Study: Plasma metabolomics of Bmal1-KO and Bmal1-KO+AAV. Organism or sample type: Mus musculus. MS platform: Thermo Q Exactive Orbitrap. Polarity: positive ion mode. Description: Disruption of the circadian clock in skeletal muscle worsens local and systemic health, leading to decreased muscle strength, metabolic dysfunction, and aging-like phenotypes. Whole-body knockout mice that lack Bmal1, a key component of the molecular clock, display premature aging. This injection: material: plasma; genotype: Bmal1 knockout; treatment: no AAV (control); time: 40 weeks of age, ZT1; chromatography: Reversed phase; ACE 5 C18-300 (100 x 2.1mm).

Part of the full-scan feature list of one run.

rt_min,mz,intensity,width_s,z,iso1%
15.50,90.507,1.6e5,2,-,-
15.51,391.340,2.5e5,7,1,25
15.54,89.507,5.4e5,2,-,-
15.54,381.299,2.3e5,3,1,26
15.55,90.507,1.6e5,2,-,-
15.56,333.150,1.6e5,3,1,24
15.56,279.231,5.3e5,3,1,18
15.56,725.555,1.1e5,31,-,-
15.58,89.507,4.9e5,1,-,-
15.58,303.231,1.3e5,4,1,25
15.58,251.046,1.8e5,4,1,18
15.59,156.042,1.8e5,1,-,-
15.59,369.302,1.3e5,7,-,-
15.60,90.507,1.7e5,3,-,-
15.60,364.341,6.6e5,7,1,23
15.60,151.096,4.6e5,7,1,8
15.61,89.507,4.9e5,6,-,-
15.61,347.314,1.9e5,7,1,23
15.61,701.558,1.7e5,33,-,-
15.62,223.169,1.0e5,5,1,21
15.63,90.507,1.9e5,4,-,-
15.64,109.023,3.6e5,25,-,-
15.64,109.522,4.6e5,126,-,-
15.65,342.277,1.1e5,26,2,49
15.65,391.340,1.5e5,4,-,-
15.66,371.314,7.5e5,9,-,-
15.66,409.370,1.5e5,4,1,20
15.66,388.341,1.4e5,8,-,-
15.66,393.296,1.2e5,10,1,27
15.67,372.318,1.8e5,9,-,-
15.69,89.507,4.4e5,3,-,-
15.69,90.507,1.7e5,1,-,-
15.71,90.507,1.5e5,1,-,-
15.74,89.507,4.1e5,1,-,-
15.74,107.070,1.9e5,8,-,-
15.74,90.507,1.7e5,3,-,-
15.77,554.174,2.7e5,3,1,55
15.77,371.100,1.7e5,3,1,30
15.77,343.786,2.0e5,29,-,-
15.78,89.507,4.2e5,3,-,-
15.78,90.507,1.6e5,4,-,-
15.78,407.248,1.2e5,30,-,-
15.83,89.507,4.2e5,1,-,-
15.83,343.285,4.2e5,35,-,-
15.83,311.236,1.5e5,3,-,-
15.83,383.166,2.1e5,3,1,30
15.84,90.507,1.7e5,1,-,-
15.85,364.341,4.5e5,4,1,23
15.86,89.507,3.6e5,2,-,-
15.86,235.205,1.2e5,5,1,22
15.89,90.507,1.6e5,2,-,-
15.89,270.278,1.5e5,4,1,24
15.92,331.283,8.2e5,3,1,21
15.92,313.272,3.9e5,3,1,23
15.92,90.507,1.7e5,2,-,-
15.94,347.314,1.3e5,4,1,24
15.95,406.747,2.3e5,34,-,-
15.98,90.507,1.6e5,1,-,-
16.01,89.507,3.5e5,4,-,-
16.01,90.507,1.7e5,2,-,-
16.02,352.177,1.1e5,3,-,-
16.03,255.231,3.6e5,4,1,20
16.03,350.177,1.7e5,3,-,-
16.03,200.164,1.5e5,4,-,-
16.03,84.064,2.7e5,6,-,-
16.06,247.139,2.6e5,4,2,40
16.06,248.139,2.3e5,3,-,-
16.06,268.652,1.5e5,4,2,31
16.06,226.626,3.5e5,4,2,35
16.06,283.262,2.8e5,4,-,-
16.06,89.507,2.7e5,2,-,-
16.06,384.258,2.5e5,2,2,50
16.06,247.241,1.7e5,3,1,19
16.07,140.068,9.9e5,3,1,6
16.07,227.626,2.0e5,4,2,28
16.07,385.259,1.3e5,3,2,42
16.07,287.236,1.8e5,3,1,21
16.08,359.165,1.7e5,4,1,22
16.10,90.507,1.6e5,1,-,-
16.11,89.507,3.1e5,1,-,-
16.12,89.507,3.0e5,1,-,-
16.12,337.234,1.4e5,4,-,-
16.12,469.388,1.2e5,6,1,31
16.12,332.278,3.8e5,4,-,-
16.14,89.507,3.1e5,3,-,-
16.14,90.507,1.8e5,3,-,-
16.18,331.283,1.7e5,4,-,-
16.20,331.262,2.0e5,3,-,-
16.20,90.507,1.6e5,4,-,-
16.22,90.507,1.7e5,2,-,-
16.23,89.507,2.7e5,1,-,-
16.23,452.369,1.0e5,5,1,28
16.25,579.419,1.7e5,8,1,22
16.26,578.416,5.2e5,7,-,-
16.26,90.507,1.6e5,4,-,-
16.29,357.299,7.1e5,4,-,-
16.30,339.288,2.2e5,4,1,25
16.31,104.107,2.3e5,8,-,-
16.31,358.302,1.9e5,4,-,-
16.31,443.409,1.2e5,91,-,-
16.31,772.582,1.9e5,101,1,49
16.31,376.192,1.8e5,4,1,28
16.31,856.579,1.6e5,5,1,53
16.31,832.579,8.6e5,6,1,49
16.31,574.382,7.9e5,5,1,32
16.32,462.360,1.6e5,25,1,28
16.32,796.520,1.4e5,4,1,44
16.32,600.398,1.1e5,5,1,40
16.32,140.068,9.7e5,3,1,5
16.32,337.166,3.6e5,5,1,20
16.32,335.165,2.5e5,4,1,22
16.32,828.548,2.2e5,5,1,58
16.32,852.548,1.5e5,6,1,51
16.32,197.153,1.2e5,9,-,-
16.32,445.333,1.1e5,22,-,-
16.33,263.236,6.5e5,3,1,22
16.36,282.278,5.2e5,7,1,21
16.36,442.406,3.6e5,93,-,-
16.36,381.351,1.2e5,19,-,-
16.37,89.507,2.7e5,18,-,-
16.38,90.507,1.6e5,4,-,-
16.42,90.507,1.6e5,3,-,-
16.48,99.512,3.4e5,106,-,-
16.48,90.507,1.8e5,6,-,-
16.48,108.518,1.2e5,31,-,-
16.51,358.367,2.5e5,5,-,-
16.53,113.017,1.6e5,127,-,-
16.57,89.507,1.9e5,22,-,-
16.57,331.262,3.5e5,3,1,24
16.59,90.507,1.7e5,2,-,-
16.60,383.366,2.3e5,37,-,-
16.64,831.570,2.9e5,42,-,-
16.65,813.614,1.7e5,125,-,-
16.65,830.566,5.3e5,41,-,-
16.65,307.262,1.7e5,3,1,25
16.68,391.283,5.6e5,10,1,29
16.71,90.507,1.6e5,5,-,-
16.72,84.064,3.1e5,10,-,-
16.75,90.507,1.8e5,2,-,-
16.75,628.193,3.0e5,3,1,56
16.78,90.507,1.7e5,1,-,-
16.81,198.185,1.6e5,3,1,12
16.81,244.190,3.7e5,3,1,17
16.81,208.169,2.5e5,3,-,-
16.81,209.153,1.9e5,4,1,16
16.81,520.338,1.6e5,1,-,-
16.82,408.307,3.2e5,3,1,26
16.82,195.122,1.3e5,32,-,-
16.82,211.169,1.1e5,4,1,16
16.83,675.674,2.9e5,4,1,48
16.84,165.113,1.5e5,39,-,-
16.85,171.149,1.3e5,129,-,-
16.88,101.071,7.3e5,25,-,-
16.88,367.332,1.1e5,54,-,-
16.89,805.552,5.4e5,16,-,-
16.89,184.985,3.4e5,35,-,-
16.89,230.139,2.0e5,30,-,-
16.89,123.092,1.2e5,100,-,-
16.89,520.338,1.2e5,1,-,-
16.89,247.166,3.8e5,76,1,16
16.89,186.980,1.4e5,31,-,-
16.89,120.025,1.1e5,57,-,-
16.90,90.507,1.8e5,5,-,-
16.90,94.045,1.7e5,11,-,-
16.93,86.097,1.6e5,3,-,-
16.93,104.107,1.3e5,9,-,-
16.95,768.593,1.1e5,20,-,-
16.96,811.666,1.0e5,25,1,42
16.97,312.325,1.7e5,5,-,-
16.97,88.076,1.2e5,127,-,-
16.98,131.533,6.2e5,14,-,-
16.98,105.042,2.5e5,10,-,-
16.98,97.076,1.8e5,19,-,-
16.99,132.531,2.3e5,18,-,-
16.99,90.507,1.8e5,2,-,-
17.00,813.682,1.6e5,18,1,53
17.00,209.153,1.3e5,2,-,-
17.00,227.183,1.1e5,1,-,-
17.01,156.076,9.5e5,3,-,-
17.01,122.071,4.5e5,2,-,-
17.01,95.061,4.3e5,2,1,5
17.01,117.066,4.2e5,1,-,-
17.01,181.108,3.4e5,2,-,-
17.01,135.079,3.2e5,2,-,-
17.01,176.105,2.2e5,2,-,-
17.01,154.097,2.1e5,2,-,-
17.01,183.087,1.9e5,2,-,-
17.01,141.065,1.9e5,1,-,-
17.01,166.097,1.7e5,14,-,-
17.01,138.102,1.6e5,2,-,-
17.01,204.137,1.4e5,2,1,12
17.01,110.071,1.3e5,19,-,-
17.01,142.061,1.3e5,1,-,-
17.01,162.090,1.3e5,2,-,-
17.01,157.085,1.2e5,2,-,-
17.01,177.054,1.1e5,2,-,-
17.01,141.078,1.0e5,3,-,-
17.01,114.066,1.0e5,3,-,-
17.02,96.056,5.5e5,3,-,-
17.02,149.094,3.8e5,3,-,-
17.02,165.076,3.0e5,3,-,-
17.02,94.053,2.5e5,2,-,-
17.02,126.087,1.2e5,2,-,-
17.02,152.081,1.2e5,2,-,-
17.02,74.048,1.2e5,2,-,-
17.02,135.101,1.1e5,4,-,-
17.02,154.060,2.5e5,3,-,-
17.02,127.050,2.2e5,2,-,-
17.02,235.168,1.7e5,18,-,-
17.02,74.061,1.4e5,2,-,-
17.02,97.040,1.3e5,5,-,-
17.03,138.066,6.8e5,3,-,-
17.03,112.063,6.1e5,2,-,-
17.03,167.092,5.0e5,3,1,5
17.03,137.082,4.0e5,3,-,-
17.03,220.118,2.2e5,3,1,8
17.03,109.064,1.2e5,3,-,-
17.03,136.087,9.5e5,4,1,5
17.03,149.082,8.9e5,3,-,-
17.03,125.071,7.9e5,5,1,6
17.03,115.050,6.7e5,5,-,-
17.03,120.056,5.9e5,3,1,8
17.03,107.060,4.2e5,5,-,-
17.03,161.082,6.1e5,5,1,8
17.03,137.094,5.7e5,4,1,8
17.03,98.048,4.3e5,5,-,-
17.03,84.045,1.1e5,4,-,-
17.04,202.108,8.7e5,4,-,-
17.04,126.066,7.2e5,4,-,-
17.04,180.095,6.5e5,3,-,-
17.04,169.084,1.8e5,4,-,-
17.06,83.050,1.5e5,6,-,-
17.08,123.045,1.7e5,1,-,-
17.16,81.070,1.1e5,7,-,-
17.35,85.029,1.0e5,15,-,-
17.45,79.055,1.1e5,10,-,-
